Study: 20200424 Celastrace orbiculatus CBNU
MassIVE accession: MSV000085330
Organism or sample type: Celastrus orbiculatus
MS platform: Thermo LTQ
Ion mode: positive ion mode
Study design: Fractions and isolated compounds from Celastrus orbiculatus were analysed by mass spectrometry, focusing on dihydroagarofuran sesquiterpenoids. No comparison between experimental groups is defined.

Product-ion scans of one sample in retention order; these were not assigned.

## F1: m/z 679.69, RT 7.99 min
++++ (50-100%): m/z 661.66
+++ (15-50%): m/z 435.44 662.65
++ (4-15%): m/z 209.14 336.31 436.38 452.48 453.47
+ (0-4%): m/z 562.51 569.57

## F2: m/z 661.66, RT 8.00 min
++++ (50-100%): m/z 436.45 452.47 562.54 643.69
+++ (15-50%): m/z 326.33 336.26 337.29 435.50 453.49 644.70

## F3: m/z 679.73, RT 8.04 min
++++ (50-100%): m/z 661.65
+++ (15-50%): m/z 435.42 662.63
++ (4-15%): m/z 209.14 336.29 436.42
+ (0-4%): m/z 452.45 453.41 562.63 569.70

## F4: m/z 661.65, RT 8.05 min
++++ (50-100%): m/z 436.43 452.48 562.56 643.62
+++ (15-50%): m/z 326.33 336.27 337.33 435.40 561.80 644.65

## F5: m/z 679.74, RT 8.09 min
++++ (50-100%): m/z 661.65
+++ (15-50%): m/z 435.45 662.62
++ (4-15%): m/z 209.09 336.33 436.45 452.44 453.44
+ (0-4%): m/z 569.65 643.68

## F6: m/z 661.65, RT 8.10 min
++++ (50-100%): m/z 452.50 562.53 643.64
+++ (15-50%): m/z 326.40 336.30 337.26 435.46 436.44 453.48 644.70

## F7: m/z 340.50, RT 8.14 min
++++ (50-100%): m/z 276.89 331.46
+++ (15-50%): m/z 210.17 227.18
++ (4-15%): m/z 209.22 228.17 267.82 332.44
+ (0-4%): m/z 211.16 277.85

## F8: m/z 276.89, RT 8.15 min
++++ (50-100%): m/z 210.17 227.21
++ (4-15%): m/z 211.19 267.86
+ (0-4%): m/z 99.87 182.05 191.96

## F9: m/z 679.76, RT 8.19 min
++++ (50-100%): m/z 661.63
+++ (15-50%): m/z 435.43 662.72
++ (4-15%): m/z 336.34 436.50 453.48
+ (0-4%): m/z 209.17 452.48 569.54 643.64

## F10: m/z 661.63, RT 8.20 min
++++ (50-100%): m/z 452.46 562.57 643.65
+++ (15-50%): m/z 326.39 336.31 337.37 435.42 436.39 453.47 644.74

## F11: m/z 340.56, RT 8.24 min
++++ (50-100%): m/z 276.89 331.45
+++ (15-50%): m/z 210.14 227.17
++ (4-15%): m/z 209.12 211.18 228.20 277.81 332.37

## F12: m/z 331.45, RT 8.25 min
++++ (50-100%): m/z 322.46
+++ (15-50%): m/z 210.18 268.00 281.70 282.44 326.39
++ (4-15%): m/z 209.08 226.30 268.88 325.36

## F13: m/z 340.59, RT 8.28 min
++++ (50-100%): m/z 276.89 331.46
+++ (15-50%): m/z 210.11 227.19
++ (4-15%): m/z 209.10 228.15 277.89 332.42
+ (0-4%): m/z 211.20 267.84

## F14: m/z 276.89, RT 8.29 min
++++ (50-100%): m/z 210.09 227.06
+++ (15-50%): m/z 227.69
++ (4-15%): m/z 211.24 267.78
+ (0-4%): m/z 99.93 128.23 268.76

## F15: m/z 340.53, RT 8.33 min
++++ (50-100%): m/z 276.89 331.42
+++ (15-50%): m/z 210.17 227.14
++ (4-15%): m/z 209.16 228.17 277.78 332.46
+ (0-4%): m/z 211.25 267.80

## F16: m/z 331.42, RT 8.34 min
++++ (50-100%): m/z 322.42
+++ (15-50%): m/z 210.08 267.88 281.81 326.43
++ (4-15%): m/z 209.19 226.21 309.41
+ (0-4%): m/z 227.22 325.62

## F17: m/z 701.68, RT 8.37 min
++++ (50-100%): m/z 701.63
++ (4-15%): m/z 683.63 684.62
+ (0-4%): m/z 457.49 591.52 592.68 657.74 658.78 699.72

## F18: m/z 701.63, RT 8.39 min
++++ (50-100%): m/z 701.64
++ (4-15%): m/z 683.66 684.75
+ (0-4%): m/z 457.44 458.50 591.72 592.72 657.70 658.68

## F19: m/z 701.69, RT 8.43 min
++++ (50-100%): m/z 701.64
++ (4-15%): m/z 683.64 684.66
+ (0-4%): m/z 457.46 493.51 591.61 592.72 657.68 658.81

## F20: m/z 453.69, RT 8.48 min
++++ (50-100%): m/z 444.67
+++ (15-50%): m/z 390.14
++ (4-15%): m/z 210.16 337.24 340.42 445.50
+ (0-4%): m/z 227.13 381.13 435.51 436.46

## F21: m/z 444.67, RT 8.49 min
++++ (50-100%): m/z 435.61
+++ (15-50%): m/z 331.53 336.26 381.13 394.99
++ (4-15%): m/z 209.17 210.15 226.12 337.36 436.52

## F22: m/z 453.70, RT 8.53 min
++++ (50-100%): m/z 444.63
+++ (15-50%): m/z 390.11
++ (4-15%): m/z 210.11 337.28 340.39 435.64 445.48
+ (0-4%): m/z 227.10 276.88 381.08

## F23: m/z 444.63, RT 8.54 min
++++ (50-100%): m/z 435.65
+++ (15-50%): m/z 210.07 331.48 336.40 395.05
++ (4-15%): m/z 209.06 226.15 337.33 381.04 436.60

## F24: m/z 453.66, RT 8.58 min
++++ (50-100%): m/z 444.63
+++ (15-50%): m/z 390.11
++ (4-15%): m/z 210.09 337.27 340.44 435.60 445.59
+ (0-4%): m/z 227.14 276.91 331.44

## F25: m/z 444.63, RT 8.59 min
++++ (50-100%): m/z 435.66
+++ (15-50%): m/z 381.09 395.00
++ (4-15%): m/z 209.10 210.15 226.16 331.29 331.94 336.27 337.34

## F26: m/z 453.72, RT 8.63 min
++++ (50-100%): m/z 444.64
+++ (15-50%): m/z 390.10
++ (4-15%): m/z 210.11 337.28 340.28 435.57 445.48
+ (0-4%): m/z 227.16 276.76 341.06

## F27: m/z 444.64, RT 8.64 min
++++ (50-100%): m/z 435.67
+++ (15-50%): m/z 331.47 336.33 394.99
++ (4-15%): m/z 209.10 210.20 226.20 337.35 381.10 436.58

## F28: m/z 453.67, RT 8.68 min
++++ (50-100%): m/z 444.67
+++ (15-50%): m/z 389.90
++ (4-15%): m/z 210.15 337.36 340.45 390.67 435.65 445.49
+ (0-4%): m/z 227.13 276.85

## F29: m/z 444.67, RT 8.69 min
++++ (50-100%): m/z 435.60
+++ (15-50%): m/z 210.26 331.59 336.25 381.12 394.96
++ (4-15%): m/z 209.21 226.21 337.35 436.56

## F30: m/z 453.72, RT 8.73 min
++++ (50-100%): m/z 444.66
+++ (15-50%): m/z 390.06
++ (4-15%): m/z 210.09 337.23 340.24 435.60 445.51
+ (0-4%): m/z 227.19 276.86 381.06

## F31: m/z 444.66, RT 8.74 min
++++ (50-100%): m/z 435.64
+++ (15-50%): m/z 331.49 336.28 381.08 394.97
++ (4-15%): m/z 209.10 210.14 226.16 337.27 436.58

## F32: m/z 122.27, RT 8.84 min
++++ (50-100%): m/z 101.88
+++ (15-50%): m/z 110.71
++ (4-15%): m/z 78.86 80.81 100.95 104.90 109.81

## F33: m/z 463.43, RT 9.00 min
++++ (50-100%): m/z 463.42
+++ (15-50%): m/z 445.41
++ (4-15%): m/z 266.28 332.26 336.28 362.24 376.41 446.43
+ (0-4%): m/z 375.32 402.45

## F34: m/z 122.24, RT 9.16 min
++++ (50-100%): m/z 101.90
+++ (15-50%): m/z 104.92 110.70
++ (4-15%): m/z 78.86 80.81 100.81 109.84
+ (0-4%): m/z 93.93

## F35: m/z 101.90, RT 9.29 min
++++ (50-100%): m/z 81.35 90.29
++ (4-15%): m/z 99.20
+ (0-4%): m/z 101.87

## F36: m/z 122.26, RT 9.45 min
++++ (50-100%): m/z 101.88
+++ (15-50%): m/z 110.75
++ (4-15%): m/z 78.79 80.78 100.76 104.90 109.84

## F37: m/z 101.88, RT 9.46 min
++++ (50-100%): m/z 81.37 90.29
++ (4-15%): m/z 99.16

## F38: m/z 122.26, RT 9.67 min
++++ (50-100%): m/z 101.93
+++ (15-50%): m/z 110.69
++ (4-15%): m/z 78.80 80.75 100.88 104.91 109.92
+ (0-4%): m/z 121.99

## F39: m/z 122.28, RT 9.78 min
++++ (50-100%): m/z 101.93
+++ (15-50%): m/z 110.45
++ (4-15%): m/z 78.84 80.85 104.88
+ (0-4%): m/z 100.87

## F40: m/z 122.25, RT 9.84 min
++++ (50-100%): m/z 101.91
++ (4-15%): m/z 78.88 80.83 100.90 104.85 110.03 110.68
+ (0-4%): m/z 121.96

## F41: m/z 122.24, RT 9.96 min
++++ (50-100%): m/z 101.93
+++ (15-50%): m/z 104.91
++ (4-15%): m/z 78.85 80.84 100.84 110.10 110.82
+ (0-4%): m/z 122.11

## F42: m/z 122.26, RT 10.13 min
++++ (50-100%): m/z 101.78
+++ (15-50%): m/z 110.75
++ (4-15%): m/z 78.89 80.75 104.90 109.91
+ (0-4%): m/z 122.29

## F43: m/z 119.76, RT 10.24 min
++++ (50-100%): m/z 78.77
+++ (15-50%): m/z 98.81
++ (4-15%): m/z 90.91 99.42 107.61 108.38

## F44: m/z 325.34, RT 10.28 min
++++ (50-100%): m/z 233.13
+++ (15-50%): m/z 307.28
++ (4-15%): m/z 234.16 251.19 289.17

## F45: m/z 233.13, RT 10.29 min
++++ (50-100%): m/z 83.94
+++ (15-50%): m/z 160.04
++ (4-15%): m/z 111.93 147.99 205.17
+ (0-4%): m/z 101.93 188.18

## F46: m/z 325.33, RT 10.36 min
++++ (50-100%): m/z 233.13
+++ (15-50%): m/z 307.17
++ (4-15%): m/z 234.13 251.11 289.25

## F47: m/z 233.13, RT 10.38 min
++++ (50-100%): m/z 83.90
+++ (15-50%): m/z 160.04
++ (4-15%): m/z 85.89 111.98 148.03 162.10 205.01

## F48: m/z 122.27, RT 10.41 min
++++ (50-100%): m/z 101.81
++ (4-15%): m/z 78.80 80.82 104.82 110.18 110.81
+ (0-4%): m/z 122.08

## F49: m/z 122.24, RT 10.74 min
++++ (50-100%): m/z 101.90
+++ (15-50%): m/z 104.83 110.76
++ (4-15%): m/z 78.88 80.84 109.93
+ (0-4%): m/z 94.01 100.86 122.29

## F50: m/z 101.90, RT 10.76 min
++++ (50-100%): m/z 81.36 90.33
++ (4-15%): m/z 99.17

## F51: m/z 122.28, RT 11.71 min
++++ (50-100%): m/z 101.89
+++ (15-50%): m/z 110.75
++ (4-15%): m/z 78.81 80.86 104.82 109.97

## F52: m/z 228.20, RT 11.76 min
++++ (50-100%): m/z 175.05 193.14 211.10
+++ (15-50%): m/z 186.83 210.12
++ (4-15%): m/z 96.96
+ (0-4%): m/z 94.94 108.88 147.03 151.07

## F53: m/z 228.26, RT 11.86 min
++++ (50-100%): m/z 175.07 193.05 211.19
+++ (15-50%): m/z 210.14
++ (4-15%): m/z 186.93
+ (0-4%): m/z 94.96 108.94 128.91 147.07 151.03

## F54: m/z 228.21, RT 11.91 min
++++ (50-100%): m/z 175.12 193.15 211.11
+++ (15-50%): m/z 210.16
++ (4-15%): m/z 151.00 186.85
+ (0-4%): m/z 94.89 96.95 108.96 146.95

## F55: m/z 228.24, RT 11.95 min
++++ (50-100%): m/z 175.11 193.07 211.08
+++ (15-50%): m/z 210.14
++ (4-15%): m/z 186.89
+ (0-4%): m/z 94.97 96.95 108.97 146.99 151.09

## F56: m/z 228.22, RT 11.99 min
++++ (50-100%): m/z 175.03 193.15 211.07
+++ (15-50%): m/z 210.11
++ (4-15%): m/z 186.88
+ (0-4%): m/z 94.93 96.98 108.97 133.06 151.01

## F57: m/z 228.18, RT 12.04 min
++++ (50-100%): m/z 175.10 193.09 211.18
+++ (15-50%): m/z 210.16
++ (4-15%): m/z 186.88
+ (0-4%): m/z 94.88 96.92 108.89 146.93 151.08

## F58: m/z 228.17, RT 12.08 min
++++ (50-100%): m/z 175.04 193.14 210.15 211.12
++ (4-15%): m/z 186.86
+ (0-4%): m/z 94.92 96.88 108.85 147.08 151.08

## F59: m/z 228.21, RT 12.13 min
++++ (50-100%): m/z 175.06 193.10 210.16 211.10
+++ (15-50%): m/z 186.87
+ (0-4%): m/z 94.91 96.98 108.99 135.06 151.10

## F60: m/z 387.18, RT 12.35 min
++++ (50-100%): m/z 281.18
+++ (15-50%): m/z 118.85 126.94 233.05 263.11 265.17 369.25
++ (4-15%): m/z 136.84 144.92 245.10

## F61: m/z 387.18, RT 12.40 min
++++ (50-100%): m/z 263.08 281.16
+++ (15-50%): m/z 118.92 126.88 233.09 265.17 369.29
++ (4-15%): m/z 137.03 144.92 245.05

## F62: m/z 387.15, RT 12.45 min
++++ (50-100%): m/z 281.07
+++ (15-50%): m/z 118.96 126.98 263.17 265.19 369.18
++ (4-15%): m/z 144.90 233.06 245.08
+ (0-4%): m/z 203.08

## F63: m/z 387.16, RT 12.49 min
++++ (50-100%): m/z 263.04 281.12
+++ (15-50%): m/z 118.86 126.95 233.05 265.17 369.22
++ (4-15%): m/z 136.99 144.88 245.07

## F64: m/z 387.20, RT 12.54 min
++++ (50-100%): m/z 263.10 281.16
+++ (15-50%): m/z 118.96 126.95 233.09 245.15 265.09 369.27
++ (4-15%): m/z 136.90 144.92

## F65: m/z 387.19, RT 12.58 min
++++ (50-100%): m/z 281.10
+++ (15-50%): m/z 118.92 126.94 263.11 265.09 369.30
++ (4-15%): m/z 144.93 233.08 245.06
+ (0-4%): m/z 172.90

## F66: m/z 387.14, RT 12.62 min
++++ (50-100%): m/z 263.04 281.16
+++ (15-50%): m/z 126.91 233.12 265.17 369.18
++ (4-15%): m/z 118.92 136.91 144.97 245.09

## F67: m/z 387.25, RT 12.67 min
++++ (50-100%): m/z 263.05 281.18
+++ (15-50%): m/z 118.96 126.87 233.05 265.20 369.18
++ (4-15%): m/z 136.97 144.95 245.16

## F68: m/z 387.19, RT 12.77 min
++++ (50-100%): m/z 263.15 281.17
+++ (15-50%): m/z 126.96 233.03 265.18 369.24
++ (4-15%): m/z 118.88 136.98 144.92 245.07

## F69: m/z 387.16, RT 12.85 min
++++ (50-100%): m/z 263.07 281.09
+++ (15-50%): m/z 118.94 126.97 233.09 265.16 369.23
++ (4-15%): m/z 136.99 144.97 245.07

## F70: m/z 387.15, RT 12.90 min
++++ (50-100%): m/z 281.14
+++ (15-50%): m/z 118.94 126.94 233.08 263.05 265.09 369.16
++ (4-15%): m/z 144.99 203.06 245.09

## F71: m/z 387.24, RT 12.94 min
++++ (50-100%): m/z 263.11 281.17
+++ (15-50%): m/z 118.85 126.87 233.11 265.17 369.26
++ (4-15%): m/z 136.93 144.94 245.07

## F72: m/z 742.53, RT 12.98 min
++++ (50-100%): m/z 657.50 675.47
++ (4-15%): m/z 449.31 639.57
+ (0-4%): m/z 461.40 689.58 707.48

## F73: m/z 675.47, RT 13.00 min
++++ (50-100%): m/z 657.58
+++ (15-50%): m/z 639.54
++ (4-15%): m/z 265.25 405.42 449.44 461.39 515.37 621.58
+ (0-4%): m/z 387.31 603.56

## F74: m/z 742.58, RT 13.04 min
++++ (50-100%): m/z 657.60 675.47
++ (4-15%): m/z 449.40 639.46
+ (0-4%): m/z 461.33 621.56 689.46

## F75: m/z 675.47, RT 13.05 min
++++ (50-100%): m/z 657.51
+++ (15-50%): m/z 639.62
++ (4-15%): m/z 405.28 449.42 461.32 515.52 621.50
+ (0-4%): m/z 431.33 497.52 603.46

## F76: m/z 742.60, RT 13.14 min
++++ (50-100%): m/z 657.49 675.50
++ (4-15%): m/z 449.40 461.41 639.55
+ (0-4%): m/z 621.57 689.53 707.48

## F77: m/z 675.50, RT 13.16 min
++++ (50-100%): m/z 657.54
+++ (15-50%): m/z 639.45
++ (4-15%): m/z 265.15 405.29 449.39 461.41 515.46 621.49
+ (0-4%): m/z 497.41 603.63

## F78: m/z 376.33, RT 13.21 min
++++ (50-100%): m/z 293.19 302.23
+++ (15-50%): m/z 209.02 358.30
++ (4-15%): m/z 275.22 292.34
+ (0-4%): m/z 210.16 219.11

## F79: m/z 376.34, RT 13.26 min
++++ (50-100%): m/z 293.28 302.27
+++ (15-50%): m/z 209.07 358.35
++ (4-15%): m/z 275.24 292.41
+ (0-4%): m/z 210.10 219.05

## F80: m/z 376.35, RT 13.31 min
++++ (50-100%): m/z 293.21 302.30
+++ (15-50%): m/z 208.99 358.29
++ (4-15%): m/z 210.05 275.22 292.21
+ (0-4%): m/z 219.11

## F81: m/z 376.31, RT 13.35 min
++++ (50-100%): m/z 293.20 302.20
+++ (15-50%): m/z 209.06 358.30
++ (4-15%): m/z 275.17 292.36
+ (0-4%): m/z 210.02 219.03

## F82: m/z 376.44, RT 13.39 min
++++ (50-100%): m/z 293.23 302.21
+++ (15-50%): m/z 209.07 292.31 294.23 303.22 358.30
++ (4-15%): m/z 210.14 275.19 359.39

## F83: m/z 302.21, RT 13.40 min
++++ (50-100%): m/z 275.20
++ (4-15%): m/z 218.06 228.14 276.25 284.22
+ (0-4%): m/z 219.09

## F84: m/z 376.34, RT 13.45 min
++++ (50-100%): m/z 293.22 302.25
+++ (15-50%): m/z 209.07 358.26
++ (4-15%): m/z 275.21 292.27
+ (0-4%): m/z 210.11 219.14

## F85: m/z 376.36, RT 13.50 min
++++ (50-100%): m/z 293.22 302.19
+++ (15-50%): m/z 209.04 358.28
++ (4-15%): m/z 275.20 292.24
+ (0-4%): m/z 210.05 219.04

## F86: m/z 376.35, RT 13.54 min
++++ (50-100%): m/z 293.21 302.23
+++ (15-50%): m/z 209.06 358.36
++ (4-15%): m/z 275.28 292.31
+ (0-4%): m/z 210.17 219.11

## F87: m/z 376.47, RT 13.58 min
++++ (50-100%): m/z 293.21 302.21
+++ (15-50%): m/z 209.07 294.23 303.21 358.28
++ (4-15%): m/z 210.06 275.20 292.19 359.36

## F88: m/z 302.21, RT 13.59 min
++++ (50-100%): m/z 275.26
++ (4-15%): m/z 218.13 228.15 276.23 284.26
+ (0-4%): m/z 219.18

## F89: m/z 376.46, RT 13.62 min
++++ (50-100%): m/z 293.19 302.21
+++ (15-50%): m/z 209.04 294.27 303.27 358.31
++ (4-15%): m/z 210.15 275.20 292.24 359.43

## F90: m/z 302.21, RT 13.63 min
++++ (50-100%): m/z 275.20
++ (4-15%): m/z 218.14 228.17 276.27 284.23
+ (0-4%): m/z 219.18

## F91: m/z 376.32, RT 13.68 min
++++ (50-100%): m/z 293.21 302.23
+++ (15-50%): m/z 209.02 358.34
++ (4-15%): m/z 275.27 292.32
+ (0-4%): m/z 210.08 219.13

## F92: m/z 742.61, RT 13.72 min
++++ (50-100%): m/z 657.50 675.51
++ (4-15%): m/z 449.31 639.48
+ (0-4%): m/z 461.43 621.52 689.46 707.54

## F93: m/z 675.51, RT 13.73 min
++++ (50-100%): m/z 657.52
+++ (15-50%): m/z 639.50
++ (4-15%): m/z 405.34 449.31 461.45 515.44 621.56
+ (0-4%): m/z 265.21 349.23 603.43

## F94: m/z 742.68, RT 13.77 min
++++ (50-100%): m/z 657.52 675.56
++ (4-15%): m/z 449.33 639.57 689.54
+ (0-4%): m/z 461.36 621.57 707.45

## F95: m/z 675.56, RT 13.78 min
++++ (50-100%): m/z 657.54
+++ (15-50%): m/z 639.47
++ (4-15%): m/z 265.18 449.40 461.42 515.54 621.62
+ (0-4%): m/z 405.31 497.45 603.62

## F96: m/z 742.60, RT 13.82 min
++++ (50-100%): m/z 657.56 675.51
++ (4-15%): m/z 449.40 639.50
+ (0-4%): m/z 461.43 689.38 707.39

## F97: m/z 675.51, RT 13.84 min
++++ (50-100%): m/z 657.53
+++ (15-50%): m/z 639.56
++ (4-15%): m/z 405.23 449.36 461.47 515.47 621.63
+ (0-4%): m/z 265.25 495.38 603.67

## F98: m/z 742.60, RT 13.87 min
++++ (50-100%): m/z 657.50 675.51
++ (4-15%): m/z 449.40 639.47
+ (0-4%): m/z 407.40 461.48 621.52 689.50 707.38

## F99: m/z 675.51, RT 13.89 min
++++ (50-100%): m/z 657.50
+++ (15-50%): m/z 639.53
++ (4-15%): m/z 265.15 405.35 449.39 461.45 515.48 621.52
+ (0-4%): m/z 479.47 603.57

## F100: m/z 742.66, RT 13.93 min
++++ (50-100%): m/z 657.50 675.47
++ (4-15%): m/z 449.36 639.52
+ (0-4%): m/z 461.42 689.42 707.34

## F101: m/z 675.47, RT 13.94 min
++++ (50-100%): m/z 657.59
+++ (15-50%): m/z 639.62
++ (4-15%): m/z 265.19 405.31 449.33 461.39 515.45 621.52
+ (0-4%): m/z 487.41 513.50

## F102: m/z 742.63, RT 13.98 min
++++ (50-100%): m/z 657.48 675.50
++ (4-15%): m/z 449.38 639.49
+ (0-4%): m/z 461.48 689.57 707.43

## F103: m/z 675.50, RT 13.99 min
++++ (50-100%): m/z 657.56
+++ (15-50%): m/z 639.59
++ (4-15%): m/z 265.24 405.36 449.30 461.42 515.50 621.56
+ (0-4%): m/z 349.24 603.55

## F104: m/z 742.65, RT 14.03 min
++++ (50-100%): m/z 657.52 675.49
++ (4-15%): m/z 449.32 639.49
+ (0-4%): m/z 461.42 689.38 707.62

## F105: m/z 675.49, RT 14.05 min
++++ (50-100%): m/z 657.53
+++ (15-50%): m/z 639.58
++ (4-15%): m/z 265.26 405.43 449.33 461.40 515.48 621.61
+ (0-4%): m/z 331.39 603.53

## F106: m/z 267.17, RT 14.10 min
++++ (50-100%): m/z 118.87 249.16
+++ (15-50%): m/z 112.93 130.91 136.88
+ (0-4%): m/z 82.87 86.84 94.89 191.06 231.06

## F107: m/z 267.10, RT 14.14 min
++++ (50-100%): m/z 118.86 249.11
+++ (15-50%): m/z 112.87 130.93 136.97
+ (0-4%): m/z 94.93 191.00 231.10

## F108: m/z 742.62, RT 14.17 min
++++ (50-100%): m/z 657.57 675.48
++ (4-15%): m/z 449.37 461.38 639.48 689.51
+ (0-4%): m/z 707.61

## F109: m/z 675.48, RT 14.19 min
++++ (50-100%): m/z 657.58
+++ (15-50%): m/z 639.55
++ (4-15%): m/z 265.23 405.32 449.41 461.46 487.46 515.54 621.54
+ (0-4%): m/z 603.48

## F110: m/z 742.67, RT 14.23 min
++++ (50-100%): m/z 657.50 675.52
++ (4-15%): m/z 449.37 461.35 639.46
+ (0-4%): m/z 407.38 689.42 707.57

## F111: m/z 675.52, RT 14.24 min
++++ (50-100%): m/z 657.59
+++ (15-50%): m/z 639.61
++ (4-15%): m/z 265.20 405.31 449.43 461.40 515.49 621.50
+ (0-4%): m/z 487.46 603.53

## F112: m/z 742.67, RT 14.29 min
++++ (50-100%): m/z 657.48 675.50
++ (4-15%): m/z 449.30 461.41 639.49
+ (0-4%): m/z 689.58 707.46

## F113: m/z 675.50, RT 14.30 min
++++ (50-100%): m/z 657.62
+++ (15-50%): m/z 639.56
++ (4-15%): m/z 405.25 449.46 461.35 515.41 621.59
+ (0-4%): m/z 265.16 331.18 603.70

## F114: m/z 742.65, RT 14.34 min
++++ (50-100%): m/z 657.50 675.50
++ (4-15%): m/z 449.32 461.39 639.58
+ (0-4%): m/z 407.37 621.59 689.67 707.56

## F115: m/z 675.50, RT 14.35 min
++++ (50-100%): m/z 657.56
+++ (15-50%): m/z 639.53
++ (4-15%): m/z 405.27 449.41 461.40 515.32 603.66 621.57
+ (0-4%): m/z 265.24 479.45

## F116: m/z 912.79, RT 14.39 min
++++ (50-100%): m/z 657.52 742.65
+++ (15-50%): m/z 449.39 639.63 675.51 809.74 827.72
++ (4-15%): m/z 461.32 783.55 894.66

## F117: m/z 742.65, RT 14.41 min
++++ (50-100%): m/z 657.62 675.59
+++ (15-50%): m/z 449.32
++ (4-15%): m/z 349.28 429.54 461.27 621.62 639.49 693.69
+ (0-4%): m/z 407.46

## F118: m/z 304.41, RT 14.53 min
++++ (50-100%): m/z 212.19
++ (4-15%): m/z 90.88 213.30
